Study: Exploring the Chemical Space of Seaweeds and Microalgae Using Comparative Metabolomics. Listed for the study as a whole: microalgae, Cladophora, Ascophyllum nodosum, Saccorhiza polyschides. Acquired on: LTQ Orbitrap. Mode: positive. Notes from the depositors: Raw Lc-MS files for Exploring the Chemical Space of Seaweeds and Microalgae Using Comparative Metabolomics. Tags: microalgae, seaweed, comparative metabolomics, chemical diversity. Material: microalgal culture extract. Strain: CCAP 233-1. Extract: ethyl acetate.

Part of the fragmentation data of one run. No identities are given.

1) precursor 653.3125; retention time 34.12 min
moz: 204.0013 | abundance: 0.08; moz: 204.0858 | abundance: 0.02; moz: 347.0942 | abundance: 0.09; moz: 389.2872 | abundance: 0.02; moz: 405.1353 | abundance: 0.12; moz: 406.1376 | abundance: 0.03; moz: 449.1193 | abundance: 0.03; moz: 491.2603 | abundance: 1.00; moz: 492.2637 | abundance: 0.21; moz: 646.7294 | abundance: 0.02

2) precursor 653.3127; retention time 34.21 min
moz: 204.0005 | abundance: 0.03; moz: 347.0946 | abundance: 0.09; moz: 405.1360 | abundance: 0.16; moz: 491.2605 | abundance: 1.00; moz: 492.2640 | abundance: 0.24

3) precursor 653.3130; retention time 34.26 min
moz: 204.0001 | abundance: 0.03; moz: 347.0945 | abundance: 0.09; moz: 405.1363 | abundance: 0.16; moz: 491.2608 | abundance: 1.00; moz: 492.2643 | abundance: 0.20

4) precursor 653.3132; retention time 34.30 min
moz: 204.0019 | abundance: 0.03; moz: 347.0945 | abundance: 0.09; moz: 405.1363 | abundance: 0.15; moz: 406.1403 | abundance: 0.02; moz: 491.2607 | abundance: 1.00; moz: 492.2642 | abundance: 0.23

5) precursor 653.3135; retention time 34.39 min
moz: 204.0018 | abundance: 0.03; moz: 347.0947 | abundance: 0.09; moz: 405.1365 | abundance: 0.16; moz: 491.2609 | abundance: 1.00; moz: 492.2645 | abundance: 0.24

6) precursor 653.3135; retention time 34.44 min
moz: 204.0022 | abundance: 0.03; moz: 347.0948 | abundance: 0.09; moz: 405.1364 | abundance: 0.14; moz: 491.2610 | abundance: 1.00; moz: 492.2645 | abundance: 0.20

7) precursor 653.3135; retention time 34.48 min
moz: 204.0016 | abundance: 0.05; moz: 347.0948 | abundance: 0.10; moz: 405.1364 | abundance: 0.15; moz: 406.1411 | abundance: 0.02; moz: 491.2611 | abundance: 1.00; moz: 492.2646 | abundance: 0.24

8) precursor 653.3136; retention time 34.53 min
moz: 204.0028 | abundance: 0.06; moz: 347.0949 | abundance: 0.09; moz: 405.1363 | abundance: 0.16; moz: 449.1013 | abundance: 0.03; moz: 491.2610 | abundance: 1.00; moz: 492.2644 | abundance: 0.20; moz: 509.2728 | abundance: 0.02

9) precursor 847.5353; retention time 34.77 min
moz: 257.0839 | abundance: 0.06; moz: 389.2795 | abundance: 0.06; moz: 449.1044 | abundance: 0.09; moz: 472.9841 | abundance: 0.05; moz: 538.1539 | abundance: 0.05; moz: 543.2930 | abundance: 1.00; moz: 544.2970 | abundance: 0.22; moz: 545.3081 | abundance: 1.00; moz: 546.3111 | abundance: 0.29; moz: 646.7094 | abundance: 0.05

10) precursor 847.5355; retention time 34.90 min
moz: 293.8412 | abundance: 0.08; moz: 389.2851 | abundance: 0.11; moz: 449.1010 | abundance: 0.12; moz: 543.2928 | abundance: 0.92; moz: 544.2961 | abundance: 0.29; moz: 545.3083 | abundance: 1.00; moz: 546.3108 | abundance: 0.27; moz: 610.3586 | abundance: 0.09; moz: 716.5223 | abundance: 0.11; moz: 804.7418 | abundance: 0.14

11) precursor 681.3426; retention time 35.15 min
moz: 203.9966 | abundance: 0.04; moz: 204.0062 | abundance: 0.13; moz: 347.0941 | abundance: 0.08; moz: 405.1353 | abundance: 0.15; moz: 449.0979 | abundance: 0.06; moz: 473.0050 | abundance: 0.03; moz: 518.2787 | abundance: 0.07; moz: 519.2913 | abundance: 1.00; moz: 520.2943 | abundance: 0.20; moz: 646.6921 | abundance: 0.03

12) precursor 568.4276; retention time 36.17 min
moz: 204.0031 | abundance: 0.17; moz: 209.1331 | abundance: 0.04; moz: 256.9052 | abundance: 0.04; moz: 293.8893 | abundance: 0.04; moz: 338.2603 | abundance: 0.37; moz: 429.3151 | abundance: 0.04; moz: 430.3224 | abundance: 0.07; moz: 449.1260 | abundance: 0.05; moz: 458.3535 | abundance: 0.05; moz: 476.3651 | abundance: 1.00

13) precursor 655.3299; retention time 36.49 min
moz: 204.0100 | abundance: 0.09; moz: 294.0729 | abundance: 0.02; moz: 329.9403 | abundance: 0.02; moz: 347.0946 | abundance: 0.06; moz: 405.1374 | abundance: 0.14; moz: 449.0871 | abundance: 0.03; moz: 492.2669 | abundance: 0.04; moz: 493.2774 | abundance: 1.00; moz: 494.2812 | abundance: 0.19; moz: 646.6877 | abundance: 0.02

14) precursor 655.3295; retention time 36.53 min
moz: 204.0094 | abundance: 0.09; moz: 347.0952 | abundance: 0.09; moz: 405.1370 | abundance: 0.15; moz: 406.1413 | abundance: 0.03; moz: 418.9279 | abundance: 0.02; moz: 449.0829 | abundance: 0.04; moz: 491.2589 | abundance: 0.02; moz: 492.2647 | abundance: 0.08; moz: 493.2774 | abundance: 1.00; moz: 494.2811 | abundance: 0.22

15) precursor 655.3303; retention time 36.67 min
moz: 204.0083 | abundance: 0.11; moz: 347.0948 | abundance: 0.09; moz: 389.2846 | abundance: 0.03; moz: 405.1374 | abundance: 0.17; moz: 449.0886 | abundance: 0.04; moz: 491.2621 | abundance: 0.05; moz: 492.2660 | abundance: 0.24; moz: 493.2777 | abundance: 1.00; moz: 493.7486 | abundance: 0.02; moz: 494.2811 | abundance: 0.25

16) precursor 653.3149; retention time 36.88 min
moz: 204.0057 | abundance: 0.19; moz: 256.9614 | abundance: 0.05; moz: 347.0956 | abundance: 0.09; moz: 389.2807 | abundance: 0.06; moz: 405.1380 | abundance: 0.13; moz: 449.0903 | abundance: 0.07; moz: 491.2621 | abundance: 1.00; moz: 492.2660 | abundance: 0.18; moz: 567.7937 | abundance: 0.04; moz: 646.6870 | abundance: 0.05

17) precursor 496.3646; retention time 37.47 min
moz: 203.9251 | abundance: 0.08; moz: 203.9995 | abundance: 0.07; moz: 204.0102 | abundance: 0.38; moz: 236.1499 | abundance: 0.07; moz: 329.9465 | abundance: 0.08; moz: 389.2963 | abundance: 0.08; moz: 449.0952 | abundance: 0.16; moz: 477.3412 | abundance: 0.12; moz: 478.3536 | abundance: 1.00; moz: 479.3565 | abundance: 0.19

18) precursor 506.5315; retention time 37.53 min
moz: 203.9215 | abundance: 0.02; moz: 204.0059 | abundance: 0.10; moz: 268.3005 | abundance: 1.00; moz: 269.3041 | abundance: 0.14; moz: 293.9847 | abundance: 0.02; moz: 294.0477 | abundance: 0.02; moz: 389.3094 | abundance: 0.04; moz: 449.1113 | abundance: 0.04; moz: 472.9582 | abundance: 0.02

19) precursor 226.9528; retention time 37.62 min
moz: 58.9751 | abundance: 0.08; moz: 90.9771 | abundance: 0.85; moz: 121.9048 | abundance: 0.07; moz: 158.9647 | abundance: 1.00; moz: 187.2215 | abundance: 0.07; moz: 193.8337 | abundance: 0.10; moz: 201.1889 | abundance: 0.12; moz: 203.9202 | abundance: 0.09; moz: 204.0044 | abundance: 0.48; moz: 204.0893 | abundance: 0.16

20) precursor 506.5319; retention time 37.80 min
moz: 203.9211 | abundance: 0.03; moz: 204.0054 | abundance: 0.15; moz: 268.2645 | abundance: 0.03; moz: 268.3006 | abundance: 1.00; moz: 269.3039 | abundance: 0.15; moz: 294.0292 | abundance: 0.03; moz: 304.3618 | abundance: 0.03; moz: 389.2919 | abundance: 0.04; moz: 436.4488 | abundance: 0.03; moz: 449.0965 | abundance: 0.07

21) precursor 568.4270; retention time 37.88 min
moz: 204.0069 | abundance: 0.05; moz: 338.2596 | abundance: 0.17; moz: 362.9252 | abundance: 0.07; moz: 391.2814 | abundance: 0.02; moz: 430.3225 | abundance: 0.03; moz: 430.9124 | abundance: 1.00; moz: 431.9158 | abundance: 0.11; moz: 432.9166 | abundance: 0.02; moz: 476.3637 | abundance: 0.33; moz: 498.8999 | abundance: 0.11

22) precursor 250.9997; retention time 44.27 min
moz: 55.9375 | abundance: 0.02; moz: 84.9769 | abundance: 0.02; moz: 98.9842 | abundance: 0.66; moz: 99.9395 | abundance: 0.02; moz: 157.8024 | abundance: 0.02; moz: 174.9920 | abundance: 1.00; moz: 201.1714 | abundance: 0.03; moz: 203.9929 | abundance: 0.13; moz: 204.0785 | abundance: 0.03; moz: 228.8943 | abundance: 0.02

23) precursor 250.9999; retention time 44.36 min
moz: 98.9842 | abundance: 0.78; moz: 116.9944 | abundance: 0.03; moz: 118.1140 | abundance: 0.02; moz: 125.8445 | abundance: 0.02; moz: 153.1421 | abundance: 0.02; moz: 174.9920 | abundance: 1.00; moz: 203.9086 | abundance: 0.03; moz: 203.9922 | abundance: 0.14; moz: 204.0753 | abundance: 0.02; moz: 211.0760 | abundance: 0.02
